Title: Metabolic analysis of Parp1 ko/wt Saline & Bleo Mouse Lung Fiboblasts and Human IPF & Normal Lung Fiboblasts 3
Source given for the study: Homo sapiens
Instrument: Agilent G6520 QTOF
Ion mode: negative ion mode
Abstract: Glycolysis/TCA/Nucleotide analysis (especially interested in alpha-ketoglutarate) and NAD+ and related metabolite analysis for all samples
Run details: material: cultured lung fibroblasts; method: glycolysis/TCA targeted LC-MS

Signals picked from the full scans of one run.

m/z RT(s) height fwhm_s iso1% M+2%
192.956 2024 7.2e2 10 - -
138.021 2024 5.5e2 7 - -
365.026 2025 5.0e2 29 - -
211.063 2025 5.0e2 11 - -
177.040 2026 8.1e2 30 - -
608.098 2026 7.3e2 11 - -
176.990 2027 1.1e3 59 - -
305.245 2027 6.8e2 36 - -
272.883 2027 6.0e2 7 - -
132.995 2027 5.5e2 12 - -
258.917 2027 1.1e3 18 - -
423.096 2027 6.5e2 11 - -
271.156 2027 6.1e2 15 - -
968.988 2027 5.6e2 12 - -
116.072 2028 4.9e2 21 - -
435.084 2029 1.0e3 15 - -
195.905 2029 9.1e2 71 - -
978.986 2030 8.0e2 10 - -
152.929 2030 6.3e2 10 - -
325.019 2031 7.8e2 18 - -
1006.985 2032 7.3e2 11 - -
173.956 2032 5.5e2 14 - -
158.082 2032 5.1e2 15 - -
708.001 2032 5.0e2 9 - -
909.993 2032 4.9e2 8 - -
262.063 2033 8.7e2 8 - -
286.911 2033 7.3e2 43 - -
593.979 2033 5.5e2 15 - -
1036.067 2033 5.4e2 6 - -
1005.009 2033 5.2e2 24 - -
882.995 2034 5.4e2 18 - -
345.008 2034 5.3e2 12 - -
388.129 2034 5.0e2 15 - -
357.927 2035 6.1e2 7 - -
325.014 2037 8.6e2 15 - -
177.037 2037 6.6e2 5 - -
209.932 2037 5.5e2 8 - -
277.045 2037 5.2e2 7 - -
693.965 2038 9.0e2 9 - -
423.090 2038 8.8e2 21 - -
225.077 2038 7.7e2 16 - -
197.807 2038 4.9e2 15 - -
347.014 2039 7.2e2 10 - -
265.148 2039 6.6e2 21 - -
253.219 2040 1.1e3 10 - -
316.064 2040 7.5e2 8 - -
299.003 2041 8.6e2 26 - -
960.976 2041 5.3e2 28 - -
174.955 2041 5.2e2 14 - -
113.020 2042 8.6e2 7 - -
183.006 2042 7.6e2 19 - -
725.520 2042 7.1e2 12 47 -
130.088 2042 6.5e2 24 - -
305.247 2042 6.3e2 38 - -
1092.136 2042 6.1e2 13 - -
387.015 2042 5.8e2 7 - -
1005.013 2042 5.6e2 35 - -
345.087 2043 1.1e3 10 - -
152.933 2043 6.3e2 46 - -
174.988 2046 6.5e2 9 - -
196.902 2046 6.1e2 24 - -
199.168 2047 7.0e2 44 - -
250.038 2047 6.4e2 26 - -
265.146 2047 5.8e2 20 - -
192.068 2047 5.7e2 8 - -
177.040 2048 7.4e2 20 - -
969.002 2048 5.3e2 14 - -
305.017 2049 1.1e3 26 - -
293.178 2049 7.1e2 38 - -
481.966 2049 5.3e2 9 - -
963.001 2049 4.9e2 44 - -
157.084 2050 6.2e2 11 - -
608.603 2050 6.1e2 16 - -
725.531 2050 5.2e2 8 - -
262.060 2051 6.4e2 17 - -
142.020 2051 5.1e2 37 - -
232.924 2052 1.0e3 25 - -
269.245 2052 7.9e2 15 - -
339.028 2052 5.6e2 12 - -
116.070 2052 5.4e2 6 - -
603.956 2053 8.3e2 40 - -
330.917 2053 7.2e2 9 - -
286.102 2053 6.3e2 38 - -
151.052 2053 6.1e2 8 - -
1036.054 2053 4.9e2 31 - -
211.063 2054 8.4e2 34 - -
388.133 2054 5.3e2 19 - -
250.041 2056 6.6e2 13 - -
242.177 2056 5.3e2 18 - -
176.989 2058 9.0e2 18 - -
223.021 2058 6.9e2 15 - -
423.092 2059 6.4e2 5 - -
146.022 2059 5.0e2 5 - -
176.893 2060 7.0e2 8 - -
299.003 2062 8.5e2 21 - -
883.999 2062 6.3e2 5 - -
984.984 2062 5.3e2 11 - -
181.007 2063 6.3e2 14 - -
113.022 2064 6.6e2 28 - -
969.006 2064 6.6e2 10 - -
